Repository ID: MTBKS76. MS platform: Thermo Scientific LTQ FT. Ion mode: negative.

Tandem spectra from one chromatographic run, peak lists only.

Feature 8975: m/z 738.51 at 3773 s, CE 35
# +++ (50-100%)
279.13
# ++ (15-50%)
476.19 280.24
# + (0-15%)
477.28

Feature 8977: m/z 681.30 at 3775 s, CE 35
# +++ (50-100%)
592.86 550.89
# ++ (15-50%)
634.82 593.86 551.91 509.00
# + (0-15%)
653.34 635.82 532.84 509.99 491.03 449.00 347.97

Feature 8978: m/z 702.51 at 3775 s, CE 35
# +++ (50-100%)
267.18
# ++ (15-50%)
255.22
# + (0-15%)
464.20 453.24 452.15 268.30 256.29

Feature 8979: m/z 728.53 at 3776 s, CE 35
# +++ (50-100%)
267.14
# ++ (15-50%)
659.23 478.22 281.17
# + (0-15%)
710.18 668.36 660.25 479.33 464.22 295.17 282.21 268.19

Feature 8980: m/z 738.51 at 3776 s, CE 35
# +++ (50-100%)
279.23
# ++ (15-50%)
476.21
# + (0-15%)
720.38 719.43 691.95 690.91 477.25 458.32 280.34

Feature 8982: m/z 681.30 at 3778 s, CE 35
# +++ (50-100%)
592.89 550.89
# ++ (15-50%)
634.88 594.02 551.99 509.01
# + (0-15%)
653.23 635.92 634.17 532.94 510.08 490.79

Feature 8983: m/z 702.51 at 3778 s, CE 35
# +++ (50-100%)
267.13
# ++ (15-50%)
452.26 268.24 255.27
# + (0-15%)
684.47 599.30 453.30 256.30

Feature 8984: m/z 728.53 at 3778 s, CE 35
# +++ (50-100%)
281.19 267.12
# ++ (15-50%)
659.20 478.21
# + (0-15%)
710.01 668.16 667.17 660.23 479.21 464.23 282.27 268.26

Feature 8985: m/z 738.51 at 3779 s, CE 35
# +++ (50-100%)
279.19
# ++ (15-50%)
476.15 280.16
# + (0-15%)
676.23 668.20 477.15

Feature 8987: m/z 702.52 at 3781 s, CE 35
# +++ (50-100%)
267.20
# ++ (15-50%)
268.26 255.17
# + (0-15%)
453.23 452.18 256.18

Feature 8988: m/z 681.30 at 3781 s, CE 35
# +++ (50-100%)
592.90 550.85
# ++ (15-50%)
634.80 594.01 552.02 509.02
# + (0-15%)
661.92 654.22 653.31 646.24 636.42 635.78 633.34 581.16 533.09 510.07 490.78 349.76 348.86 347.74

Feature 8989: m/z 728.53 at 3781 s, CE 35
# +++ (50-100%)
281.19 267.15
# ++ (15-50%)
478.14
# + (0-15%)
709.98 680.96 660.35 659.28 479.26 464.16 295.34 282.28 268.12

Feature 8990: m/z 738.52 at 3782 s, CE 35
# +++ (50-100%)
279.20
# ++ (15-50%)
476.13 280.29
# + (0-15%)
693.20 672.99 458.31

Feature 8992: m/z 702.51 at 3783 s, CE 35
# +++ (50-100%)
267.19
# ++ (15-50%)
452.22 268.25 255.18
# + (0-15%)
654.98 464.04 446.02 434.40 256.27

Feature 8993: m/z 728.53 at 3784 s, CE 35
# +++ (50-100%)
267.17
# ++ (15-50%)
659.18 281.17
# + (0-15%)
710.18 668.19 667.18 660.34 479.27 478.23 465.32 464.28 295.41 282.20 268.20

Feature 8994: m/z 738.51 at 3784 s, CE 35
# +++ (50-100%)
279.19
# + (0-15%)
719.31 672.74 669.51 477.37 476.27 458.12 280.20

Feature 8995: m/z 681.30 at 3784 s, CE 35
# +++ (50-100%)
592.94 550.97
# ++ (15-50%)
634.80 594.00 552.02 509.15
# + (0-15%)
667.60 664.18 662.43 661.22 654.17 653.23 648.41 646.36 638.23 637.43 635.97 633.50 621.20 597.19 545.71 532.66 510.08 391.19 350.02 348.95 347.93 207.02

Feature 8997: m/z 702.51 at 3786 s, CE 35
# +++ (50-100%)
267.20
# ++ (15-50%)
452.14 268.20 255.21
# + (0-15%)
685.59 655.77 464.31 434.28 256.27

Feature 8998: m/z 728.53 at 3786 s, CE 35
# +++ (50-100%)
267.15
# ++ (15-50%)
659.31 478.19 281.21 268.14
# + (0-15%)
709.95 682.40 668.14 660.29 479.12 464.26 295.32 282.25

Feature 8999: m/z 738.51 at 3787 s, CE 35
# +++ (50-100%)
279.21
# ++ (15-50%)
476.15
# + (0-15%)
477.11 458.19 280.24

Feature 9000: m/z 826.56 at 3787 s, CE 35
# +++ (50-100%)
766.42
# ++ (15-50%)
767.37 765.75 764.28
# + (0-15%)
807.32 780.88 780.02 779.00

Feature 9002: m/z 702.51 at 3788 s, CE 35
# +++ (50-100%)
267.18
# ++ (15-50%)
255.19
# + (0-15%)
453.32 452.15 268.18 256.25

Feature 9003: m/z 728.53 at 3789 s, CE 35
# +++ (50-100%)
267.19
# ++ (15-50%)
478.22 281.20
# + (0-15%)
710.13 680.82 668.14 667.16 663.34 660.33 659.22 479.28 464.22 282.30 268.27

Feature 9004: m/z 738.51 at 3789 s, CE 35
# +++ (50-100%)
279.20
# + (0-15%)
477.37 476.17 280.20

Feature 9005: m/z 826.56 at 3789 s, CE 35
# +++ (50-100%)
766.34
# ++ (15-50%)
767.33 764.33
# + (0-15%)
807.25 780.21 779.28 765.30

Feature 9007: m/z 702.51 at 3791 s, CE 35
# +++ (50-100%)
267.19
# ++ (15-50%)
268.22 255.24
# + (0-15%)
453.25 452.18 256.26

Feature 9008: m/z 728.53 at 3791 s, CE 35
# +++ (50-100%)
267.16
# ++ (15-50%)
478.13 281.18
# + (0-15%)
710.09 681.30 668.22 667.20 663.36 661.28 660.33 659.16 479.20 464.35 295.12 282.26 268.29

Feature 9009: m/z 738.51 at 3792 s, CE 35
# +++ (50-100%)
279.19
# ++ (15-50%)
280.35
# + (0-15%)
719.11 690.88 477.30 476.16

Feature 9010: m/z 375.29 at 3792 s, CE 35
# +++ (50-100%)
358.98 358.08 330.77 329.88 328.52
# ++ (15-50%)
360.14 357.21 332.93 331.86 316.87 307.93 306.60 290.49 232.03
# + (0-15%)
375.41 356.33 355.25 315.99 310.97 303.12 298.96 289.01 286.05 272.24 238.96 232.97 148.96 127.90

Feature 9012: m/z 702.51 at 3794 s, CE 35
# +++ (50-100%)
267.16
# ++ (15-50%)
268.27 255.16
# + (0-15%)
599.29 464.18 453.31 452.21 256.29

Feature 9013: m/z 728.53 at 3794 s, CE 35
# +++ (50-100%)
281.21 267.22
# ++ (15-50%)
659.22 478.21
# + (0-15%)
709.86 681.27 668.06 663.18 660.24 479.20 464.22 446.19 295.21 282.26 268.23

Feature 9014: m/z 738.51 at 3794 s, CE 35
# +++ (50-100%)
279.21
# ++ (15-50%)
476.24
# + (0-15%)
719.20 477.14 280.23

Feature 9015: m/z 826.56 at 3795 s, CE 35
# +++ (50-100%)
766.39
# ++ (15-50%)
767.32 765.64 764.35
# + (0-15%)
808.40 807.32 780.21 779.14

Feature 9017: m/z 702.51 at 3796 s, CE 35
# +++ (50-100%)
267.19
# ++ (15-50%)
452.24 255.20
# + (0-15%)
464.08 453.26 268.26 256.36

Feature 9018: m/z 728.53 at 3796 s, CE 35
# +++ (50-100%)
267.19
# ++ (15-50%)
478.21 281.21 268.17
# + (0-15%)
709.85 682.65 681.20 668.17 667.18 660.22 659.19 479.24 464.27 460.29 295.21 282.28 253.16

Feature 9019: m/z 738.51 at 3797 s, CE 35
# +++ (50-100%)
279.20
# ++ (15-50%)
476.13
# + (0-15%)
676.11 477.24 280.24

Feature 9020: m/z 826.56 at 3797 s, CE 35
# +++ (50-100%)
766.40
# ++ (15-50%)
767.47 765.67 764.29
# + (0-15%)
807.49 780.41 779.48

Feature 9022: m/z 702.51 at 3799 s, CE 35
# +++ (50-100%)
267.14
# ++ (15-50%)
255.28
# + (0-15%)
452.27 268.26 256.31

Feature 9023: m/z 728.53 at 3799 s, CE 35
# +++ (50-100%)
267.17
# ++ (15-50%)
281.22
# + (0-15%)
710.07 668.12 660.29 659.17 479.27 478.17 464.22 295.38 282.26 268.18

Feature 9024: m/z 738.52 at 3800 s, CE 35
# +++ (50-100%)
279.18
# ++ (15-50%)
476.23
# + (0-15%)
669.02 477.26 280.26

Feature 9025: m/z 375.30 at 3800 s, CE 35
# +++ (50-100%)
358.11 331.37 330.29 328.94
# ++ (15-50%)
359.20 356.33 332.58 328.22 316.83 315.74 314.20 307.10 306.05 305.27 302.75 290.78 233.10
# + (0-15%)
355.25 343.04 337.96 311.97 309.96 301.88 297.35 292.07 278.24 269.93 160.63

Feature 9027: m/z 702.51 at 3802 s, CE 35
# +++ (50-100%)
267.15
# ++ (15-50%)
268.26 255.24
# + (0-15%)
464.10 453.12 452.20 434.16 256.42

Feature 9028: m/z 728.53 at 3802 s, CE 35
# +++ (50-100%)
267.14
# ++ (15-50%)
281.18
# + (0-15%)
710.17 709.43 682.10 681.06 668.12 660.28 659.15 479.30 478.22 464.32 282.29 268.19 253.14

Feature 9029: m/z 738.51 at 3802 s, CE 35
# +++ (50-100%)
279.17
# + (0-15%)
477.32 476.13 458.16 280.19

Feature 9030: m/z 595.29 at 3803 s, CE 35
# +++ (50-100%)
315.02 241.04
# ++ (15-50%)
279.13 222.97
# + (0-15%)
578.29 548.87 535.87 534.96 534.06 531.00 526.80 525.87 453.02 452.01 416.48 415.26 414.28 333.98 333.12 316.10 280.11 277.26 258.98 223.80 208.24

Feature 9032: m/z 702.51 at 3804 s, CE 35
# +++ (50-100%)
267.16
# ++ (15-50%)
452.17 255.17
# + (0-15%)
599.41 464.21 453.29 268.22 256.29

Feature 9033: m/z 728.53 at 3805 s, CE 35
# +++ (50-100%)
267.16
# ++ (15-50%)
281.17
# + (0-15%)
709.78 680.96 668.19 660.26 659.17 479.26 478.22 464.26 282.21 268.23

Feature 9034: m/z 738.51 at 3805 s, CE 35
# +++ (50-100%)
279.18
# ++ (15-50%)
476.18 280.34
# + (0-15%)
719.03 477.21 458.22

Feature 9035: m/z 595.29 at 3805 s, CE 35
# +++ (50-100%)
314.94 241.10
# ++ (15-50%)
279.32 222.97
# + (0-15%)
581.14 577.26 549.23 536.05 535.06 534.19 531.23 527.97 526.64 525.80 451.81 416.18 415.10 413.13 333.11 315.90 280.30 277.24 259.06 241.93 207.07

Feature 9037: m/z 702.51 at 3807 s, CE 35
# +++ (50-100%)
267.18
# ++ (15-50%)
452.15 268.27 255.24
# + (0-15%)
453.27 434.29 256.31

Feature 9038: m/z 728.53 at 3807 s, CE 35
# +++ (50-100%)
267.16
# ++ (15-50%)
478.17 281.19
# + (0-15%)
710.15 681.99 661.30 660.25 659.24 464.11 446.43 295.19 282.34 268.27 253.09
